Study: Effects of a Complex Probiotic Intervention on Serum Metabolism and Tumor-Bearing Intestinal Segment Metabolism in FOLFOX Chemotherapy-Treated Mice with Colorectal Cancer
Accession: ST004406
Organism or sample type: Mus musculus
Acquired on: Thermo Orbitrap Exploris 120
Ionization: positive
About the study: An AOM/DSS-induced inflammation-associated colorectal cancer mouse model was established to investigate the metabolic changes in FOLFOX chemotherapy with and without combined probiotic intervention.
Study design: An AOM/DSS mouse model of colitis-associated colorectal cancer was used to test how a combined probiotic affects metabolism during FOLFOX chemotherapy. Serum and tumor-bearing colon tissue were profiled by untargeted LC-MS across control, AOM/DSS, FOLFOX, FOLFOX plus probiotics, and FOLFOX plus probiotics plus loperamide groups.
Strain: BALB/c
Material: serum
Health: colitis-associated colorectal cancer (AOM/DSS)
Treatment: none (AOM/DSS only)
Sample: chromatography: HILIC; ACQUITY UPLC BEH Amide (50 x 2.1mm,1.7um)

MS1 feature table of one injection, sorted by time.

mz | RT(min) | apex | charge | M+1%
80.618 | 1.74 | 1.1e6 | - | -
1073.833 | 1.74 | 9.7e5 | 2 | 146
806.571 | 1.74 | 9.4e5 | 1 | 50
1077.344 | 1.74 | 8.1e5 | 2 | 82
176.018 | 1.74 | 7.5e5 | - | -
713.556 | 1.74 | 6.8e5 | - | -
781.550 | 1.74 | 6.7e5 | - | -
808.583 | 1.74 | 6.3e5 | - | -
721.541 | 1.74 | 5.9e5 | - | -
574.383 | 1.74 | 5.5e5 | - | -
79.844 | 1.74 | 4.1e5 | - | -
82.504 | 1.74 | 3.1e5 | - | -
739.512 | 1.75 | 2.4e6 | 1 | 50
1065.850 | 1.75 | 1.8e6 | 2 | 109
155.174 | 1.75 | 1.2e6 | - | -
302.214 | 1.75 | 1.0e6 | - | -
165.051 | 1.75 | 9.8e5 | - | -
78.510 | 1.75 | 9.4e5 | - | -
801.541 | 1.75 | 6.6e5 | - | -
610.184 | 1.75 | 6.1e5 | - | -
1064.840 | 1.75 | 5.7e5 | 2 | 141
356.279 | 1.75 | 5.6e5 | - | -
566.419 | 1.75 | 4.1e5 | - | -
182.048 | 1.76 | 1.1e6 | - | -
175.896 | 1.76 | 8.6e5 | - | -
998.728 | 1.76 | 6.0e5 | - | -
410.290 | 1.76 | 5.8e5 | - | -
100.039 | 1.76 | 5.8e5 | - | -
175.890 | 1.76 | 3.9e5 | - | -
476.306 | 1.76 | 3.7e5 | - | -
176.146 | 1.76 | 3.7e5 | - | -
548.409 | 1.76 | 3.2e5 | - | -
508.376 | 1.77 | 2.8e6 | 1 | 26
76.730 | 1.77 | 2.3e6 | - | -
704.642 | 1.77 | 2.0e6 | - | -
727.517 | 1.77 | 1.6e6 | 1 | 35
174.102 | 1.77 | 9.3e5 | - | -
371.264 | 1.77 | 9.2e5 | - | -
643.429 | 1.77 | 6.0e5 | - | -
383.789 | 1.77 | 4.6e5 | - | -
554.409 | 1.77 | 4.5e5 | - | -
76.841 | 1.77 | 4.4e5 | - | -
711.542 | 1.78 | 2.0e6 | 1 | 45
1135.669 | 1.78 | 1.7e6 | 1 | 85
687.542 | 1.78 | 1.3e6 | 1 | 43
634.481 | 1.78 | 1.3e6 | - | -
636.496 | 1.78 | 1.3e6 | 1 | 46
70.065 | 1.78 | 1.0e6 | - | -
128.082 | 1.78 | 7.3e5 | - | -
171.149 | 1.78 | 7.1e5 | - | -
1081.719 | 1.78 | 6.2e5 | 1 | 58
602.391 | 1.78 | 5.4e5 | - | -
85.076 | 1.78 | 5.3e5 | - | -
734.569 | 1.78 | 5.1e5 | - | -
114.091 | 1.78 | 4.9e5 | - | -
154.079 | 1.78 | 3.1e5 | - | -
136.085 | 1.78 | 3.1e5 | - | -
606.296 | 1.79 | 2.8e6 | 1 | 32
506.360 | 1.79 | 2.1e6 | 1 | 35
300.199 | 1.79 | 2.0e6 | - | -
622.479 | 1.79 | 1.7e6 | 1 | 35
75.061 | 1.79 | 1.4e6 | - | -
545.397 | 1.79 | 8.3e5 | - | -
75.172 | 1.79 | 5.6e5 | - | -
632.463 | 1.79 | 5.3e5 | - | -
104.071 | 1.79 | 4.2e5 | - | -
274.274 | 1.79 | 3.4e5 | - | -
494.361 | 1.80 | 2.3e6 | 1 | 35
536.371 | 1.80 | 2.3e6 | 1 | 34
673.526 | 1.80 | 1.7e6 | 1 | 43
342.264 | 1.80 | 1.4e6 | - | -
504.345 | 1.80 | 9.3e5 | - | -
526.331 | 1.80 | 9.3e5 | - | -
118.634 | 1.80 | 7.8e5 | - | -
827.662 | 1.80 | 7.5e5 | - | -
525.425 | 1.80 | 7.5e5 | - | -
1151.797 | 1.80 | 7.5e5 | 1 | 71
697.524 | 1.80 | 6.1e5 | - | -
1023.675 | 1.80 | 5.4e5 | - | -
131.081 | 1.80 | 4.8e5 | - | -
149.023 | 1.80 | 4.5e5 | - | -
118.746 | 1.80 | 4.3e5 | - | -
131.094 | 1.80 | 3.7e5 | - | -
829.677 | 1.82 | 1.9e6 | - | -
661.528 | 1.82 | 1.3e6 | - | -
590.382 | 1.82 | 1.1e6 | - | -
1003.709 | 1.82 | 1.1e6 | 1 | 49
1131.825 | 1.82 | 8.7e5 | 1 | 80
584.311 | 1.82 | 7.8e5 | - | -
116.191 | 1.82 | 7.5e5 | - | -
118.410 | 1.82 | 6.5e5 | - | -
630.446 | 1.82 | 6.2e5 | - | -
116.415 | 1.82 | 4.7e5 | - | -
118.522 | 1.82 | 3.8e5 | - | -
136.086 | 1.82 | 3.5e5 | - | -
831.693 | 1.83 | 2.7e6 | 1 | 47
140.002 | 1.83 | 2.3e6 | - | -
199.001 | 1.83 | 1.9e6 | - | -
604.432 | 1.83 | 1.4e6 | 1 | 40
108.055 | 1.83 | 1.3e6 | - | -
1129.810 | 1.83 | 1.2e6 | - | -
86.096 | 1.83 | 6.8e5 | - | -
647.510 | 1.83 | 6.2e5 | - | -
174.149 | 1.83 | 4.8e5 | - | -
1123.767 | 1.83 | 4.7e5 | - | -
388.253 | 1.83 | 4.6e5 | - | -
122.081 | 1.83 | 4.5e5 | - | -
454.291 | 1.83 | 4.5e5 | - | -
130.590 | 1.83 | 3.5e5 | - | -
103.131 | 1.83 | 2.8e5 | - | -
999.678 | 1.84 | 1.9e6 | 1 | 46
115.967 | 1.84 | 1.6e6 | - | -
115.743 | 1.84 | 1.6e6 | - | -
1001.691 | 1.84 | 1.5e6 | - | -
1127.798 | 1.84 | 1.2e6 | - | -
115.855 | 1.84 | 8.9e5 | - | -
1103.794 | 1.84 | 7.7e5 | - | -
1064.167 | 1.84 | 7.3e5 | - | -
532.338 | 1.84 | 5.9e5 | - | -
113.071 | 1.84 | 5.9e5 | - | -
534.354 | 1.84 | 5.9e5 | - | -
817.678 | 1.84 | 5.0e5 | - | -
158.972 | 1.84 | 4.1e5 | - | -
130.587 | 1.84 | 3.4e5 | - | -
1099.766 | 1.85 | 1.5e6 | 1 | 80
598.387 | 1.85 | 1.5e6 | 1 | 40
830.680 | 1.85 | 1.3e6 | - | -
749.443 | 1.85 | 1.3e6 | - | -
602.415 | 1.85 | 7.5e5 | - | -
539.313 | 1.85 | 7.0e5 | - | -
578.393 | 1.85 | 6.8e5 | - | -
592.435 | 1.85 | 5.9e5 | - | -
799.987 | 1.85 | 5.2e5 | - | -
144.982 | 1.85 | 2.9e5 | - | -
1005.687 | 1.86 | 2.9e6 | 1 | 57
566.417 | 1.86 | 2.5e6 | 1 | 30
112.964 | 1.86 | 2.4e6 | - | -
1038.659 | 1.86 | 2.4e6 | - | -
1027.666 | 1.86 | 1.6e6 | 1 | 54
600.399 | 1.86 | 1.6e6 | 1 | 45
975.680 | 1.86 | 1.2e6 | - | -
1045.630 | 1.86 | 1.1e6 | - | -
158.012 | 1.86 | 1.1e6 | - | -
184.077 | 1.86 | 1.1e6 | - | -
1023.639 | 1.86 | 1.0e6 | - | -
618.308 | 1.86 | 9.7e5 | - | -
130.086 | 1.86 | 9.1e5 | - | -
113.077 | 1.86 | 8.7e5 | - | -
961.661 | 1.86 | 7.9e5 | - | -
1047.643 | 1.86 | 7.1e5 | - | -
157.974 | 1.86 | 3.5e5 | - | -
101.071 | 1.86 | 3.4e5 | - | -
723.430 | 1.87 | 2.8e6 | - | -
1013.653 | 1.87 | 2.8e6 | - | -
478.328 | 1.87 | 2.5e6 | - | -
1021.628 | 1.87 | 2.4e6 | - | -
596.371 | 1.87 | 2.3e6 | 1 | 34
574.385 | 1.87 | 2.2e6 | - | -
110.186 | 1.87 | 2.1e6 | - | -
502.327 | 1.87 | 1.9e6 | - | -
521.291 | 1.87 | 1.7e6 | - | -
497.390 | 1.87 | 1.7e6 | - | -
997.625 | 1.87 | 1.6e6 | 1 | 44
181.028 | 1.87 | 1.3e6 | - | -
1051.158 | 1.87 | 1.2e6 | 2 | 85
110.298 | 1.87 | 1.0e6 | - | -
228.098 | 1.87 | 8.8e5 | - | -
124.086 | 1.87 | 8.0e5 | - | -
98.975 | 1.87 | 5.1e5 | - | -
118.186 | 1.88 | 2.7e6 | - | -
1057.719 | 1.88 | 2.6e6 | 1 | 74
745.587 | 1.88 | 1.7e6 | 1 | 39
592.336 | 1.88 | 1.6e6 | - | -
118.298 | 1.88 | 1.5e6 | - | -
594.486 | 1.88 | 1.4e6 | - | -
795.428 | 1.88 | 1.3e6 | - | -
1077.689 | 1.88 | 8.9e5 | - | -
1063.162 | 1.88 | 7.4e5 | - | -
1105.719 | 1.89 | 2.7e6 | 1 | 90
480.308 | 1.89 | 2.5e6 | - | -
566.456 | 1.89 | 2.4e6 | - | -
1061.656 | 1.89 | 2.1e6 | 1 | 96
1119.733 | 1.89 | 2.1e6 | - | -
120.853 | 1.89 | 2.0e6 | - | -
592.471 | 1.89 | 1.8e6 | - | -
560.371 | 1.89 | 1.3e6 | - | -
120.965 | 1.89 | 1.1e6 | - | -
1049.660 | 1.89 | 1.1e6 | - | -
200.996 | 1.89 | 9.3e5 | - | -
558.355 | 1.89 | 8.9e5 | - | -
747.600 | 1.89 | 8.0e5 | - | -
452.312 | 1.89 | 6.6e5 | - | -
199.999 | 1.89 | 6.1e5 | - | -
142.086 | 1.89 | 5.8e5 | - | -
1075.761 | 1.90 | 3.0e6 | - | -
1117.716 | 1.90 | 2.4e6 | 1 | 73
1025.654 | 1.90 | 1.9e6 | 1 | 48
123.520 | 1.90 | 1.7e6 | - | -
1079.700 | 1.90 | 1.4e6 | - | -
751.462 | 1.90 | 8.8e5 | - | -
113.412 | 1.90 | 8.6e5 | - | -
118.746 | 1.92 | 2.5e6 | - | -
545.299 | 1.92 | 2.3e6 | - | -
930.603 | 1.92 | 2.2e6 | - | -
705.554 | 1.92 | 2.2e6 | 1 | 46
136.086 | 1.92 | 9.7e5 | - | -
116.416 | 1.93 | 3.0e6 | - | -
478.291 | 1.93 | 3.0e6 | - | -
116.192 | 1.93 | 3.0e6 | - | -
590.383 | 1.93 | 2.4e6 | - | -
909.546 | 1.93 | 2.2e6 | - | -
116.527 | 1.93 | 1.6e6 | - | -
564.439 | 1.93 | 1.4e6 | - | -
131.094 | 1.93 | 1.2e6 | - | -
121.077 | 1.93 | 9.8e5 | - | -
506.362 | 1.94 | 2.3e6 | - | -
100.622 | 1.94 | 1.9e6 | - | -
314.232 | 1.94 | 1.3e6 | - | -
468.310 | 1.94 | 1.1e6 | - | -
130.590 | 1.94 | 9.5e5 | - | -
890.576 | 1.95 | 3.1e6 | - | -
116.079 | 1.95 | 2.8e6 | - | -
533.323 | 1.96 | 2.9e6 | - | -
113.301 | 1.96 | 2.5e6 | - | -
454.291 | 1.96 | 2.3e6 | - | -
113.188 | 1.96 | 1.2e6 | - | -
115.631 | 1.97 | 3.1e6 | - | -
113.077 | 1.97 | 3.0e6 | - | -
130.086 | 1.97 | 1.7e6 | - | -
124.335 | 1.97 | 6.1e5 | - | -
104.107 | 1.98 | 2.3e6 | - | -
127.032 | 1.98 | 2.1e6 | - | -
1045.627 | 1.98 | 1.5e6 | - | -
1004.672 | 1.98 | 1.2e6 | - | -
110.409 | 1.99 | 2.8e6 | - | -
479.331 | 1.99 | 2.5e6 | - | -
497.404 | 1.99 | 2.0e6 | - | -
124.086 | 1.99 | 2.0e6 | - | -
861.548 | 1.99 | 2.0e6 | 1 | 64
1011.636 | 1.99 | 1.5e6 | - | -
594.307 | 1.99 | 1.4e6 | - | -
442.351 | 1.99 | 1.1e6 | - | -
124.337 | 1.99 | 9.1e5 | - | -
1029.628 | 2.00 | 1.8e6 | 1 | 45
506.324 | 2.00 | 1.2e6 | - | -
554.391 | 2.01 | 2.5e6 | - | -
507.325 | 2.01 | 1.6e6 | - | -
987.641 | 2.01 | 1.3e6 | - | -
440.336 | 2.01 | 1.1e6 | - | -
492.309 | 2.03 | 2.7e6 | 1 | 31
516.305 | 2.03 | 2.2e6 | - | -
532.281 | 2.03 | 1.6e6 | - | -
971.608 | 2.03 | 1.5e6 | - | -
810.525 | 2.03 | 5.3e5 | - | -
370.259 | 2.03 | 4.8e5 | - | -
859.530 | 2.03 | 4.4e5 | - | -
784.512 | 2.03 | 4.2e5 | - | -
186.222 | 2.03 | 3.4e5 | - | -
226.159 | 2.03 | 3.2e5 | - | -
949.623 | 2.04 | 3.0e6 | 1 | 43
931.578 | 2.04 | 2.7e6 | - | -
138.055 | 2.04 | 2.5e6 | - | -
416.337 | 2.04 | 2.2e6 | - | -
516.249 | 2.04 | 2.0e6 | - | -
812.543 | 2.04 | 1.9e6 | 1 | 61
574.315 | 2.04 | 6.9e5 | - | -
377.146 | 2.04 | 5.8e5 | - | -
149.023 | 2.04 | 4.9e5 | - | -
808.513 | 2.04 | 4.3e5 | 1 | 60
788.545 | 2.04 | 4.3e5 | - | -
834.525 | 2.04 | 3.5e5 | - | -
811.668 | 2.04 | 3.3e5 | - | -
790.556 | 2.04 | 3.2e5 | - | -
188.128 | 2.04 | 3.0e5 | - | -
550.385 | 2.04 | 2.9e5 | - | -
731.606 | 2.04 | 2.6e5 | - | -
504.342 | 2.05 | 3.1e6 | 1 | 28
758.569 | 2.05 | 3.0e6 | 1 | 43
584.371 | 2.05 | 2.2e6 | 1 | 32
492.249 | 2.05 | 2.2e6 | - | -
533.325 | 2.05 | 1.9e6 | - | -
490.291 | 2.05 | 1.8e6 | - | -
786.601 | 2.05 | 1.5e6 | 1 | 45
506.264 | 2.05 | 1.5e6 | 1 | 28
760.583 | 2.05 | 1.2e6 | - | -
436.282 | 2.05 | 1.2e6 | - | -
562.326 | 2.05 | 9.5e5 | 1 | 23
814.686 | 2.05 | 8.6e5 | 1 | 30
170.117 | 2.05 | 7.8e5 | - | -
562.349 | 2.05 | 7.7e5 | - | -
313.273 | 2.05 | 7.5e5 | - | -
508.411 | 2.05 | 6.9e5 | - | -
171.149 | 2.05 | 5.6e5 | - | -
88.076 | 2.05 | 5.2e5 | - | -
466.293 | 2.05 | 4.8e5 | - | -
498.257 | 2.05 | 4.7e5 | - | -
122.071 | 2.05 | 4.0e5 | - | -
925.519 | 2.05 | 3.6e5 | - | -
582.292 | 2.05 | 3.5e5 | - | -
672.409 | 2.05 | 3.4e5 | 2 | 65
137.046 | 2.05 | 3.3e5 | - | -
598.318 | 2.05 | 3.2e5 | - | -
811.604 | 2.05 | 3.0e5 | - | -
539.390 | 2.05 | 2.9e5 | - | -
886.552 | 2.05 | 2.5e5 | - | -
155.118 | 2.05 | 2.4e5 | - | -
410.291 | 2.05 | 2.4e5 | - | -
388.254 | 2.05 | 2.4e5 | - | -
102.055 | 2.05 | 2.1e5 | - | -
228.196 | 2.05 | 2.1e5 | - | -
199.180 | 2.05 | 2.0e5 | - | -
601.279 | 2.05 | 1.6e5 | - | -
685.203 | 2.05 | 1.4e5 | - | -
558.319 | 2.06 | 2.2e6 | 1 | 26
174.103 | 2.06 | 2.0e6 | - | -
466.329 | 2.06 | 1.2e6 | 1 | 20
452.277 | 2.06 | 9.8e5 | 1 | 29
326.196 | 2.06 | 5.2e5 | - | -
566.322 | 2.06 | 4.9e5 | 1 | 36
490.326 | 2.06 | 4.6e5 | - | -
171.092 | 2.06 | 4.3e5 | - | -
909.545 | 2.06 | 4.2e5 | 1 | 55
514.295 | 2.06 | 3.2e5 | - | -
300.217 | 2.06 | 2.8e5 | - | -
219.076 | 2.06 | 2.7e5 | - | -
159.076 | 2.06 | 2.5e5 | - | -
128.071 | 2.06 | 2.0e5 | - | -
101.071 | 2.06 | 2.0e5 | - | -
526.431 | 2.06 | 1.9e5 | - | -
590.321 | 2.06 | 1.7e5 | - | -
927.531 | 2.06 | 1.7e5 | - | -
195.061 | 2.06 | 1.6e5 | - | -
288.217 | 2.07 | 2.8e6 | - | -
412.306 | 2.07 | 1.9e6 | 1 | 26
358.259 | 2.07 | 1.2e6 | - | -
85.076 | 2.07 | 1.2e6 | - | -
275.142 | 2.07 | 7.5e5 | - | -
588.366 | 2.07 | 5.1e5 | 1 | 35
479.230 | 2.07 | 5.0e5 | - | -
381.253 | 2.07 | 4.9e5 | - | -
211.039 | 2.07 | 4.2e5 | - | -
342.336 | 2.07 | 3.1e5 | - | -
203.081 | 2.07 | 3.1e5 | - | -
366.337 | 2.07 | 2.2e5 | - | -
526.351 | 2.07 | 1.6e5 | - | -
614.484 | 2.07 | 1.6e5 | - | -
438.299 | 2.07 | 1.2e5 | - | -
88.022 | 2.07 | 1.2e5 | - | -
128.082 | 2.08 | 1.3e6 | - | -
452.313 | 2.08 | 6.3e5 | - | -
462.334 | 2.08 | 6.2e5 | - | -
920.586 | 2.08 | 4.0e5 | 1 | 53
606.319 | 2.08 | 3.8e5 | - | -
658.287 | 2.08 | 3.8e5 | - | -
622.291 | 2.08 | 3.5e5 | - | -
694.422 | 2.08 | 3.2e5 | 2 | 72
169.061 | 2.08 | 2.9e5 | - | -
130.159 | 2.08 | 2.7e5 | - | -
99.055 | 2.08 | 2.2e5 | - | -
570.458 | 2.08 | 2.1e5 | - | -
162.066 | 2.08 | 2.0e5 | - | -
376.142 | 2.08 | 1.5e5 | - | -
145.076 | 2.08 | 1.4e5 | - | -
385.342 | 2.08 | 1.4e5 | - | -
907.605 | 2.08 | 1.4e5 | - | -
735.571 | 2.08 | 1.1e5 | - | -
275.277 | 2.08 | 9.7e4 | - | -
186.066 | 2.08 | 8.4e4 | - | -
135.044 | 2.08 | 7.5e4 | - | -
189.066 | 2.08 | 7.2e4 | - | -
742.539 | 2.08 | 7.0e4 | - | -
440.314 | 2.09 | 2.4e6 | 1 | 23
118.032 | 2.09 | 1.5e6 | 1 | 6
196.080 | 2.09 | 2.7e5 | - | -
308.139 | 2.09 | 1.7e5 | - | -
809.588 | 2.09 | 1.6e5 | - | -
135.003 | 2.09 | 1.5e5 | - | -
212.054 | 2.09 | 1.0e5 | - | -
229.012 | 2.09 | 8.9e4 | - | -
107.967 | 2.09 | 8.3e4 | - | -
600.468 | 2.09 | 7.6e4 | - | -
388.306 | 2.10 | 2.1e6 | 1 | 26
169.076 | 2.10 | 1.3e6 | - | -
332.218 | 2.10 | 1.3e6 | 1 | 15
782.570 | 2.10 | 1.1e6 | 1 | 46
297.144 | 2.10 | 1.1e6 | - | -
552.403 | 2.10 | 7.3e5 | 1 | 35
534.319 | 2.10 | 6.6e5 | 1 | 30
784.583 | 2.10 | 6.4e5 | 1 | 45
286.201 | 2.10 | 6.3e5 | 1 | 16
114.066 | 2.10 | 6.0e5 | - | -
810.600 | 2.10 | 5.8e5 | - | -
806.569 | 2.10 | 5.6e5 | 1 | 56
583.255 | 2.10 | 5.5e5 | 1 | 42
100.039 | 2.10 | 5.1e5 | - | -
107.049 | 2.10 | 3.2e5 | - | -
370.174 | 2.10 | 3.2e5 | - | -
248.132 | 2.10 | 3.1e5 | - | -
354.200 | 2.10 | 2.7e5 | - | -
84.044 | 2.10 | 2.5e5 | - | -
